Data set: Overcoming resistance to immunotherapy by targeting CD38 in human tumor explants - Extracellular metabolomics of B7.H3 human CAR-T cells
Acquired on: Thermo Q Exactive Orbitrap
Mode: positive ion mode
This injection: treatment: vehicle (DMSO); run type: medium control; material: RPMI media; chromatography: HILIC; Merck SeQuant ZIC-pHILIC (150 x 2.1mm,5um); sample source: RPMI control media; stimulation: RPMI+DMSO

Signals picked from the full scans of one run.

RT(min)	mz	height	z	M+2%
10.43	170.056	5.0e5	-	-
10.43	188.067	4.0e5	-	-
10.44	146.081	3.4e6	-	-
10.44	172.133	2.2e6	-	-
10.44	342.140	2.2e6	-	-
10.44	88.076	1.2e6	-	-
10.44	255.009	6.6e5	-	-
10.46	191.066	1.3e6	-	-
10.46	190.108	1.2e6	-	-
10.46	76.076	1.0e6	-	-
10.46	254.087	4.7e5	-	-
10.46	258.061	4.5e5	-	-
10.46	212.056	4.1e5	-	-
10.48	317.146	1.5e6	1	-
10.48	289.151	5.3e5	-	-
10.48	236.077	4.0e5	-	-
10.50	275.087	2.0e6	1	-
10.50	338.119	1.3e6	-	-
10.50	845.435	4.7e5	-	-
10.50	172.116	4.1e5	-	-
10.50	307.161	3.9e5	-	-
10.50	228.062	3.9e5	-	-
10.54	231.098	1.8e6	-	-
10.54	215.114	1.8e6	-	-
10.54	284.995	1.2e6	-	-
10.54	210.061	7.3e5	-	-
10.54	525.020	7.0e5	-	-
10.56	278.987	3.2e6	1	18
10.56	155.082	3.1e6	-	-
10.56	172.108	7.4e5	-	-
10.56	240.930	5.0e5	-	-
10.56	304.027	4.2e5	-	-
10.56	240.989	3.8e5	-	-
10.58	74.024	9.7e5	-	-
10.58	481.055	8.5e5	-	-
10.58	245.023	6.0e5	-	-
10.58	912.799	4.1e5	-	-
10.60	235.093	3.2e6	1	-
10.60	151.984	2.1e6	-	-
10.60	122.027	1.7e6	-	-
10.60	120.011	1.6e6	-	-
10.60	285.021	1.2e6	-	-
10.60	232.140	1.0e6	-	-
10.60	195.026	8.4e5	-	-
10.60	177.999	7.3e5	-	-
10.60	251.041	6.1e5	-	-
10.60	327.140	5.9e5	-	-
10.60	153.999	5.5e5	-	-
10.60	224.005	4.4e5	-	-
10.62	278.087	2.4e6	1	-
10.62	296.098	2.4e6	1	-
10.62	318.202	1.3e6	-	-
10.62	319.161	1.1e6	-	-
10.62	257.125	5.4e5	-	-
10.62	166.098	3.9e5	-	-
10.64	351.103	7.9e5	-	-
10.64	127.050	5.8e5	-	-
10.66	293.098	2.1e6	1	-
10.66	192.050	7.6e5	-	-
10.66	331.125	5.5e5	-	-
10.66	164.056	5.2e5	-	-
10.68	262.104	8.7e5	-	-
10.68	207.061	7.9e5	-	-
10.68	201.051	5.0e5	-	-
10.69	656.885	1.1e6	1	16
10.71	350.119	4.9e5	-	-
10.71	112.039	4.9e5	-	-
10.71	203.007	4.0e5	-	-
10.73	336.894	2.4e6	-	-
10.73	256.928	9.9e5	-	-
10.73	357.934	4.9e5	-	-
10.73	276.155	4.7e5	-	-
10.73	403.084	3.8e5	-	-
10.75	400.901	1.4e6	-	-
10.75	433.887	1.2e6	-	-
10.75	98.984	1.2e6	-	-
10.75	414.885	7.9e5	1	-
10.75	140.011	5.0e5	-	-
10.75	540.835	4.7e5	-	-
10.75	620.800	3.8e5	-	-
10.79	438.843	2.1e6	-	-
10.81	145.061	6.1e5	-	-
10.81	176.962	5.6e5	-	-
10.81	174.040	5.4e5	-	-
10.81	148.043	4.1e5	-	-
10.83	143.045	1.6e6	1	-
10.85	309.129	2.0e6	1	-
10.87	184.108	1.8e6	-	-
10.87	280.066	1.1e6	1	-
10.87	244.045	8.1e5	-	-
10.87	142.948	6.5e5	-	-
10.87	460.825	5.3e5	-	-
10.89	365.083	2.6e6	1	-
10.89	339.103	2.5e6	1	-
10.89	223.075	1.0e6	-	-
10.91	347.072	3.2e6	1	-
10.91	239.139	1.7e6	-	-
10.91	337.088	5.9e5	-	-
10.91	302.146	4.5e5	-	-
10.91	198.097	4.4e5	-	-
10.93	194.085	7.1e5	-	-
10.93	319.077	4.8e5	-	-
10.93	369.054	4.4e5	-	-
10.93	248.113	4.3e5	-	-
10.93	358.876	4.2e5	-	-
10.93	423.104	3.7e5	-	-
10.95	279.082	1.1e6	-	-
10.95	203.053	9.2e5	-	-
10.95	230.114	6.6e5	-	-
10.95	495.221	3.9e5	-	-
10.96	295.150	6.3e5	-	-
10.98	318.093	1.5e6	-	-
10.98	245.077	8.3e5	-	-
10.98	288.083	6.4e5	-	-
11.00	353.119	1.6e6	-	-
11.00	263.124	1.2e6	1	-
11.00	525.222	1.0e6	1	-
11.00	261.072	7.2e5	-	-
11.00	265.112	4.1e5	-	-
11.02	471.219	2.2e6	1	-
11.02	340.087	1.9e6	1	-
11.02	301.151	5.7e5	-	-
11.02	339.140	4.0e5	-	-
11.04	317.146	7.0e5	-	-
11.06	440.149	2.3e6	-	-
11.06	548.261	1.6e6	1	-
11.06	521.112	1.0e6	1	-
11.06	415.149	9.0e5	-	-
11.06	340.666	5.3e5	-	-
11.06	518.127	4.3e5	-	-
11.06	202.124	4.2e5	-	-
11.06	158.093	3.9e5	-	-
11.08	341.164	1.7e6	2	-
11.08	519.124	1.7e6	1	-
11.08	247.104	1.7e6	-	-
11.08	457.131	1.6e6	1	-
11.08	363.168	1.6e6	1	-
11.08	257.161	8.6e5	-	-
11.08	203.114	6.9e5	-	-
11.08	84.292	6.1e5	-	-
11.08	257.124	5.3e5	-	-
11.08	673.335	3.8e5	-	-
11.10	175.119	2.7e6	1	-
11.10	359.154	2.1e6	1	-
11.10	262.071	5.4e5	-	-
11.10	309.109	5.3e5	-	-
11.10	245.125	4.5e5	-	-
11.10	291.166	4.4e5	-	-
11.10	187.119	4.2e5	-	-
11.12	337.144	1.3e6	-	-
11.12	353.167	7.1e5	-	-
11.12	217.130	6.5e5	-	-
11.12	260.113	5.4e5	-	-
11.12	198.113	4.8e5	-	-
11.12	275.171	4.8e5	-	-
11.12	362.173	4.4e5	-	-
11.14	111.044	5.5e5	-	-
11.14	70.065	4.7e5	-	-
11.14	333.140	4.1e5	-	-
11.14	170.093	3.9e5	-	-
11.16	305.146	4.3e5	-	-
11.18	314.108	1.1e6	1	-
11.20	274.056	1.2e6	-	-
11.20	553.180	6.7e5	-	-
11.20	231.061	5.7e5	-	-
11.20	351.150	4.3e5	-	-
11.21	206.114	6.4e5	-	-
11.21	291.155	6.3e5	-	-
11.21	265.103	5.1e5	-	-
11.21	278.087	4.0e5	-	-
11.23	210.061	2.6e6	1	-
11.23	315.153	2.6e6	1	-
11.23	83.060	2.5e6	-	-
11.23	323.156	1.6e6	1	-
11.23	130.086	1.1e6	-	-
11.23	414.951	5.4e5	-	-
11.23	331.148	5.1e5	-	-
11.23	291.083	3.8e5	-	-
11.25	252.993	1.2e6	-	-
11.25	369.101	4.1e5	-	-
11.27	110.071	7.3e5	-	-
11.27	181.009	6.7e5	-	-
11.27	362.070	5.4e5	-	-
11.29	114.092	2.3e6	-	-
11.29	309.129	1.5e6	-	-
11.29	291.130	5.2e5	-	-
11.31	365.083	1.1e6	1	-
11.31	172.108	4.1e5	-	-
11.33	138.055	1.6e6	1	-
11.33	300.108	1.4e6	1	-
11.33	158.129	3.9e5	-	-
11.35	204.148	8.3e5	-	-
11.35	299.037	5.4e5	-	-
11.37	342.140	5.0e5	-	-
11.37	203.160	4.9e5	-	-
11.41	258.061	7.1e5	-	-
11.41	417.064	5.2e5	-	-
11.47	247.056	8.6e5	-	-
11.47	221.150	6.5e5	-	-
11.47	236.124	5.7e5	-	-
11.48	427.096	1.7e6	1	8
11.48	434.106	7.6e5	-	-
11.48	452.082	6.3e5	-	-
11.48	234.077	6.0e5	-	-
11.48	329.047	4.1e5	-	-
11.56	381.065	6.8e5	-	-
11.58	295.094	1.9e6	1	-
11.58	464.130	1.1e6	1	-
11.62	145.061	7.4e5	-	-
11.64	128.071	3.0e6	-	-
11.64	346.088	4.3e5	1	-
11.66	130.098	1.6e6	-	-
11.66	276.155	6.1e5	-	-
11.72	192.051	7.3e5	-	-
11.74	293.102	5.1e5	1	-
11.78	173.104	9.1e5	1	-
11.80	291.155	7.0e5	1	-
11.82	331.148	6.0e5	1	-
11.82	273.145	5.0e5	-	-
11.84	364.099	2.6e6	1	3
11.84	386.081	4.7e5	-	-
11.86	238.038	4.2e5	-	-
11.88	201.984	9.5e5	-	-
11.92	347.072	1.9e6	1	3
11.92	369.054	5.9e5	-	-
11.94	147.113	7.2e5	1	-
11.96	619.167	2.2e6	1	10
11.96	307.077	1.2e6	1	-
11.98	164.067	8.7e5	1	14
12.02	123.040	1.5e6	1	13
12.02	195.025	6.5e5	-	-
12.12	183.965	3.9e5	-	-
12.17	201.040	7.3e5	-	-
12.19	133.028	6.2e5	-	-
12.19	137.983	4.9e5	-	-
12.19	248.022	4.3e5	-	-
12.21	657.236	6.6e5	1	8
12.21	292.103	5.8e5	1	-
12.23	274.092	1.4e6	1	-
12.27	297.057	6.0e5	-	-
12.33	142.939	1.1e6	-	-
12.33	262.888	7.2e5	-	-
12.33	256.030	5.1e5	-	-
12.35	215.016	1.2e6	1	-
12.43	70.065	2.2e6	-	-
12.45	191.139	1.1e6	1	-
12.47	315.153	1.5e6	1	-
12.47	116.066	4.3e5	-	-
12.49	155.079	9.0e5	1	-
12.51	134.101	3.5e6	1	-
12.51	70.065	2.7e6	1	-
12.51	177.061	1.2e6	-	-
12.51	163.108	5.5e5	-	-
12.53	177.087	5.2e5	-	-
12.53	134.094	4.5e5	-	-
12.57	117.074	3.4e6	1	-
12.63	189.135	1.2e6	-	-
12.65	128.071	2.3e6	-	-
12.65	240.146	4.3e5	1	-
12.67	171.113	2.4e6	-	-
12.80	144.102	5.0e5	-	-
12.82	130.086	2.6e6	1	-
12.82	128.954	6.4e5	-	-
12.90	251.124	6.6e5	1	-
12.92	171.113	2.6e6	-	-
12.92	203.151	7.5e5	-	-
12.96	309.079	6.3e5	1	-
12.98	100.087	2.2e6	1	-
13.06	319.161	1.5e6	-	-
13.14	171.113	2.9e6	-	-
13.14	166.071	8.7e5	-	-
13.22	171.113	3.0e6	-	-
13.22	165.088	4.3e5	-	-
13.26	104.071	1.9e6	-	-
13.26	114.092	1.5e6	-	-
13.30	325.161	9.7e5	1	-
13.30	487.214	6.6e5	1	-
13.32	337.172	2.2e6	1	-
13.32	145.061	1.6e6	1	-
13.32	178.090	1.1e6	-	-
13.34	234.077	7.7e5	-	-
13.36	101.071	3.0e6	-	-
13.38	189.135	8.3e5	-	-
13.38	133.105	4.5e5	-	-
13.40	246.181	2.3e6	1	-
13.40	147.064	3.9e5	-	-
13.44	263.143	5.4e5	-	-
13.46	147.106	1.9e6	-	-
13.46	101.071	1.7e6	-	-
13.46	147.104	7.6e5	-	-
13.46	194.085	5.3e5	-	-
13.47	83.060	2.0e6	-	-
13.47	130.081	1.0e6	-	-
13.47	315.188	3.7e5	-	-
13.49	147.102	4.4e5	-	-
13.51	169.095	2.9e6	-	-
13.51	112.076	7.8e5	-	-
13.51	110.071	5.1e5	-	-
13.51	912.800	4.2e5	-	-
13.51	207.051	4.1e5	-	-
13.53	191.077	3.5e6	-	-
13.53	148.110	2.4e6	1	-
13.53	359.164	1.0e6	-	-
13.53	293.218	8.4e5	-	-
13.53	131.084	5.5e5	-	-
13.53	101.107	4.8e5	-	-
13.55	191.103	9.7e5	-	-
13.55	136.100	3.7e5	-	-
13.57	154.124	7.0e5	-	-
13.57	90.095	4.0e5	-	-
13.59	148.119	6.5e5	-	-
13.61	147.123	4.3e5	-	-
13.67	130.082	4.9e5	-	-
13.69	118.086	3.3e6	-	-
13.69	144.982	4.9e5	-	-
13.69	168.139	4.2e5	-	-
13.73	233.125	6.5e5	-	-
13.75	157.109	4.8e5	-	-
13.75	128.954	4.4e5	-	-
13.81	175.183	9.5e5	-	-
13.81	253.096	4.6e5	-	-
13.82	128.071	3.5e6	-	-
13.82	235.057	4.1e5	-	-
13.84	219.083	1.7e6	-	-
13.88	175.092	5.9e5	-	-
13.90	83.060	1.9e6	-	-
13.90	175.087	4.7e5	-	-
13.92	213.075	8.5e5	-	-
13.92	146.165	8.3e5	-	-
13.94	175.141	1.4e6	-	-
13.96	175.182	3.2e6	-	-
13.96	175.106	2.4e6	-	-
13.96	175.094	1.7e6	-	-
13.96	129.113	3.8e5	-	-
13.96	561.298	3.8e5	-	-
13.98	545.326	2.1e6	-	-
13.98	719.436	1.9e6	1	-
13.98	175.104	1.7e6	-	-
13.98	131.101	1.1e6	-	-
13.98	372.216	9.0e5	-	-
13.98	698.456	8.9e5	1	-
13.98	893.546	7.9e5	-	-
13.98	842.644	7.7e5	-	-
14.00	175.056	3.0e6	-	-
14.00	114.103	2.0e6	-	-
14.02	157.109	2.9e6	-	-
14.02	179.091	1.0e6	-	-
14.04	697.454	3.2e6	-	-
14.04	145.108	2.3e6	-	-
14.04	131.129	1.1e6	-	-
14.04	146.093	7.8e5	-	-
14.04	73.063	7.3e5	-	-
14.04	129.114	6.6e5	-	-
14.04	359.239	6.4e5	-	-
14.04	238.115	5.8e5	-	-
14.06	178.127	6.9e5	-	-
14.06	198.105	6.5e5	-	-
14.06	292.198	5.8e5	-	-
14.07	175.145	1.7e6	-	-
14.07	871.564	1.4e6	1	-
14.07	74.024	7.2e5	-	-
14.07	184.124	6.8e5	-	-
14.07	174.867	5.6e5	-	-
14.07	87.079	4.8e5	-	-
14.09	175.059	2.8e6	-	-
14.09	175.091	1.2e6	-	-
14.09	175.372	6.2e5	-	-
14.09	128.101	4.8e5	-	-
14.11	114.055	4.5e5	-	-
14.13	368.196	3.8e5	-	-
14.15	74.024	4.9e5	-	-
14.15	546.328	4.6e5	-	-
14.15	175.153	4.2e5	-	-
14.15	387.187	3.7e5	-	-
14.17	175.098	8.9e5	-	-
14.17	175.091	8.7e5	-	-
14.17	567.307	6.5e5	1	-
14.19	212.151	1.2e6	-	-
14.19	129.066	5.3e5	-	-
14.19	741.417	4.9e5	-	-
14.19	175.088	4.7e5	-	-
14.19	180.075	3.9e5	-	-
14.27	393.195	1.1e6	-	-
14.31	219.083	1.9e6	-	-
14.31	175.143	5.1e5	-	-
14.38	112.087	2.8e6	-	-
14.38	83.060	1.9e6	1	-
14.38	253.096	5.5e5	-	-
14.46	144.113	5.8e5	-	-
14.46	144.982	5.1e5	-	-
14.50	190.132	3.7e5	-	-
14.60	112.087	2.2e6	-	-
14.60	202.181	5.2e5	1	-
14.62	70.065	5.6e5	-	-
14.68	89.071	1.1e6	-	-
14.68	235.093	8.7e5	-	-
14.79	128.071	3.3e6	-	-
14.79	146.081	2.5e6	-	-
14.79	114.092	1.9e6	-	-
14.79	250.140	5.9e5	-	-
